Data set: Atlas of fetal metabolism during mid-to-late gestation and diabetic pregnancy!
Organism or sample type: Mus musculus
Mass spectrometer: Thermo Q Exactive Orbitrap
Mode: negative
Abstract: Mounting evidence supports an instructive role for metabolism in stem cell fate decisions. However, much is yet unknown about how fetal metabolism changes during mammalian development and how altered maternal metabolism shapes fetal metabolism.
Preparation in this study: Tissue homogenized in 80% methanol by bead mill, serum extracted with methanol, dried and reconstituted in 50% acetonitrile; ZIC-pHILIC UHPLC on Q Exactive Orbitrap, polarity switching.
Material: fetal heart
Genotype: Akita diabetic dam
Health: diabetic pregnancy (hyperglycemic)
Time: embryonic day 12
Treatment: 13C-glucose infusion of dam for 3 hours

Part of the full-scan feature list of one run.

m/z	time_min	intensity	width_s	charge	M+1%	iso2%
345.1022	6.71	1.8e5	25	1	19	44
251.0953	6.71	1.6e5	19	-	-	-
326.0632	6.71	1.4e5	19	-	-	-
290.0872	6.71	1.4e5	22	-	-	-
260.9967	6.71	1.3e5	19	-	-	-
285.1193	6.71	1.2e5	19	-	-	-
262.9947	6.71	1.2e5	19	1	21	-
316.0788	6.71	1.1e5	22	1	34	-
304.0146	6.71	9.7e4	26	-	-	-
162.0666	6.71	8.8e4	19	-	-	-
373.0971	6.71	8.2e4	22	-	-	-
292.0888	6.71	7.7e4	19	-	-	-
289.0786	6.71	7.2e4	19	-	-	-
254.1057	6.71	6.6e4	19	-	-	-
193.8140	6.71	5.1e4	13	-	-	-
287.0720	6.71	5.1e4	19	-	-	-
259.1223	6.71	5.1e4	19	-	-	-
288.0657	6.71	4.7e4	19	-	-	-
328.0603	6.71	4.4e4	13	-	-	-
269.0148	6.71	4.2e4	19	-	-	-
360.0283	6.71	4.2e4	13	-	-	-
267.0170	6.71	4.1e4	16	-	-	-
353.0879	6.71	4.1e4	35	-	-	-
224.0610	6.71	4.1e4	16	-	-	-
288.0752	6.71	3.8e4	13	-	-	-
132.0560	6.71	3.6e4	16	-	-	-
262.0729	6.71	3.4e4	13	-	-	-
340.0577	6.71	3.4e4	13	-	-	-
417.1775	6.71	3.2e4	22	-	-	-
299.9912	6.71	3.0e4	13	-	-	-
285.5349	6.71	2.9e4	16	-	-	-
381.0828	6.71	2.8e4	13	-	-	-
226.9950	6.71	2.5e4	29	-	-	-
216.0864	6.71	2.4e4	29	-	-	-
319.0789	6.71	2.4e4	16	-	-	-
401.0917	6.77	1.5e5	19	1	20	-
290.9896	6.77	1.5e5	19	-	-	-
288.9916	6.77	1.4e5	19	-	-	-
222.0638	6.77	1.3e5	22	-	-	-
192.0498	6.77	1.3e5	19	-	-	-
201.8004	6.77	1.2e5	16	-	-	-
189.0866	6.77	1.1e5	16	-	-	-
136.8899	6.77	8.9e4	22	-	-	-
184.0803	6.77	7.7e4	22	-	-	-
320.0753	6.77	7.0e4	22	-	-	-
371.1348	6.77	6.8e4	16	-	-	-
377.1544	6.77	5.4e4	19	-	-	-
321.0478	6.77	5.3e4	19	-	-	-
311.1070	6.77	4.1e4	16	-	-	-
214.0475	6.77	3.8e4	22	-	-	-
285.0443	6.77	3.7e4	16	-	-	-
195.0286	6.77	3.5e4	16	-	-	-
186.0869	6.77	3.4e4	16	-	-	-
224.0114	6.77	3.3e4	32	-	-	-
322.0721	6.77	3.1e4	16	-	-	-
179.0180	6.77	2.4e4	19	-	-	-
182.9954	6.77	2.3e4	28	-	-	-
176.0080	6.82	2.1e5	16	-	-	-
208.9332	6.82	1.7e5	25	-	-	-
300.1285	6.82	1.5e5	16	-	-	-
252.0656	6.82	1.1e5	19	-	-	-
249.0462	6.82	1.1e5	19	-	-	-
362.1011	6.82	9.5e4	28	-	-	-
399.1294	6.82	8.9e4	19	-	-	-
161.0074	6.82	8.4e4	35	-	-	-
256.0484	6.82	7.1e4	22	-	-	-
178.0051	6.82	7.0e4	13	-	-	-
216.0289	6.82	6.8e4	22	-	-	-
360.0855	6.82	6.7e4	25	-	-	-
210.9302	6.82	6.6e4	22	-	-	-
183.0285	6.82	5.4e4	41	-	-	-
216.0495	6.82	5.1e4	25	-	-	-
306.1487	6.82	5.1e4	13	-	-	-
257.0532	6.82	5.1e4	13	-	-	-
290.1254	6.82	5.0e4	16	-	-	-
375.1134	6.82	4.8e4	22	-	-	-
254.0627	6.82	4.5e4	13	-	-	-
214.9953	6.82	4.2e4	13	-	-	-
217.0825	6.82	3.6e4	13	-	-	-
405.1494	6.82	3.2e4	13	-	-	-
184.9869	6.82	3.1e4	192	-	-	-
247.0813	6.82	2.9e4	22	-	-	-
343.0868	6.82	2.4e4	42	-	-	-
214.0706	6.82	2.1e4	22	-	-	-
201.0696	6.87	1.3e5	22	-	-	-
189.0751	6.87	7.3e4	56	-	-	-
72.0075	6.87	6.5e4	22	-	-	-
198.0594	6.87	5.9e4	41	-	-	-
385.1140	6.87	5.7e4	16	-	-	-
116.9268	6.87	4.3e4	22	-	-	-
229.0816	6.87	4.0e4	44	-	-	-
344.0905	6.87	3.5e4	31	-	-	-
274.1763	6.87	2.8e4	13	-	-	-
376.0646	6.87	2.6e4	16	-	-	-
94.9914	6.87	2.0e4	45	-	-	-
298.1130	6.92	1.8e5	16	1	27	28
179.0334	6.92	1.7e5	25	-	-	-
272.0611	6.92	1.5e5	19	-	-	-
239.0760	6.92	1.4e5	25	-	-	-
219.0353	6.92	1.2e5	22	-	-	-
282.0501	6.92	1.1e5	12	-	-	-
220.0387	6.92	8.7e4	38	-	-	-
304.1330	6.92	7.4e4	28	-	-	-
396.0171	6.92	6.9e4	22	-	-	-
272.9986	6.92	6.9e4	25	-	-	-
413.1327	6.92	6.6e4	12	-	-	-
286.9766	6.92	6.1e4	12	-	-	-
427.1241	6.92	5.8e4	25	-	-	-
435.1343	6.92	4.8e4	22	-	-	-
369.1189	6.92	4.7e4	28	-	-	-
413.1091	6.92	4.6e4	13	-	-	-
118.0350	6.92	4.6e4	22	-	-	-
297.9710	6.92	4.3e4	37	-	-	-
460.1074	6.92	4.2e4	25	-	-	-
195.0185	6.92	4.1e4	16	-	-	-
205.0700	6.92	3.9e4	25	-	-	-
506.0835	6.92	2.5e4	15	-	-	-
301.1228	6.92	1.9e4	12	-	-	-
521.0308	6.98	1.6e5	9	-	-	-
231.0973	6.98	1.4e5	38	-	-	-
337.0897	6.98	1.3e5	22	-	-	-
338.0932	6.98	7.6e4	19	-	-	-
312.1052	6.98	7.6e4	12	-	-	-
646.0456	6.98	7.1e4	12	-	-	-
771.0588	6.98	6.8e4	19	-	-	-
383.0982	6.98	6.3e4	13	-	-	-
397.1135	6.98	5.9e4	22	-	-	-
375.1391	6.98	3.2e4	25	-	-	-
327.0853	6.98	3.0e4	28	-	-	-
233.0291	6.98	3.0e4	12	-	-	-
222.0452	6.98	2.9e4	35	-	-	-
155.0080	7.03	2.2e5	25	-	-	-
896.0732	7.03	5.1e4	19	-	-	-
320.0640	7.03	4.2e4	31	-	-	-
184.9322	7.03	2.8e4	148	-	-	-
403.1340	7.03	2.4e4	19	-	-	-
811.5845	7.08	7.5e4	12	1	75	-
874.5929	7.08	5.7e4	12	-	-	-
182.9289	7.08	3.8e4	104	-	-	-
292.0712	7.08	3.8e4	22	-	-	-
999.1055	7.13	1.9e5	18	-	-	-
374.0349	7.13	1.7e5	25	-	-	-
631.1367	7.13	1.5e5	22	-	-	-
249.0073	7.13	1.2e5	25	-	-	-
249.0658	7.13	1.2e5	22	-	-	-
248.9784	7.13	1.2e5	25	-	-	-
167.9956	7.13	1.0e5	22	-	-	-
756.1503	7.13	9.2e4	22	-	-	-
299.0998	7.13	8.7e4	25	-	-	-
936.5980	7.13	8.0e4	12	-	-	-
207.9882	7.13	7.1e4	25	-	-	-
106.9789	7.13	7.0e4	19	-	-	-
248.9169	7.13	6.0e4	15	-	-	-
881.1635	7.13	5.6e4	18	-	-	-
249.1271	7.13	4.7e4	19	-	-	-
125.9641	7.13	4.6e4	22	-	-	-
128.0006	7.13	4.0e4	22	-	-	-
149.9849	7.13	3.4e4	15	-	-	-
168.0416	7.13	3.2e4	19	-	-	-
318.0332	7.13	2.9e4	12	-	-	-
206.0370	7.13	2.6e4	18	-	-	-
164.9534	7.13	2.6e4	226	-	-	-
250.0190	7.18	1.5e5	22	-	-	-
193.0125	7.18	1.3e5	28	-	-	-
330.0749	7.18	1.3e5	43	-	-	-
226.0471	7.18	8.6e4	25	-	-	-
81.9512	7.18	5.3e4	22	-	-	-
128.0059	7.18	5.1e4	22	-	-	-
302.0995	7.18	4.9e4	19	-	-	-
197.9739	7.18	3.8e4	18	-	-	-
126.0396	7.18	3.4e4	19	-	-	-
250.1435	7.18	2.9e4	12	-	-	-
316.0329	7.18	2.5e4	25	-	-	-
124.0177	7.23	2.2e5	22	1	15	43
124.0145	7.23	1.7e5	37	-	-	-
123.8953	7.23	8.3e4	25	-	-	-
242.0785	7.23	6.5e4	25	-	-	-
152.9941	7.23	5.8e4	19	-	-	-
88.0482	7.23	5.3e4	15	-	-	-
318.0756	7.23	4.7e4	44	-	-	-
123.9810	7.23	4.7e4	22	-	-	-
440.0351	7.23	4.2e4	15	-	-	-
215.0083	7.23	4.2e4	19	-	-	-
179.9956	7.23	3.8e4	34	-	-	-
434.1338	7.23	3.8e4	28	-	-	-
253.0123	7.23	3.6e4	12	-	-	-
78.9569	7.23	3.5e4	15	-	-	-
127.0132	7.23	3.5e4	28	-	-	-
272.0434	7.23	3.5e4	22	-	-	-
455.0896	7.23	3.2e4	28	-	-	-
113.0591	7.23	2.9e4	31	-	-	-
185.0438	7.23	2.7e4	25	-	-	-
146.0230	7.29	1.7e5	31	-	-	-
308.0818	7.29	1.5e5	52	-	-	-
124.0270	7.29	1.4e5	22	-	-	-
123.9841	7.29	1.3e5	22	-	-	-
133.0505	7.29	1.2e5	202	-	-	-
103.9973	7.29	1.1e5	227	-	-	-
432.1269	7.29	9.8e4	34	1	45	-
387.1632	7.29	8.6e4	15	-	-	-
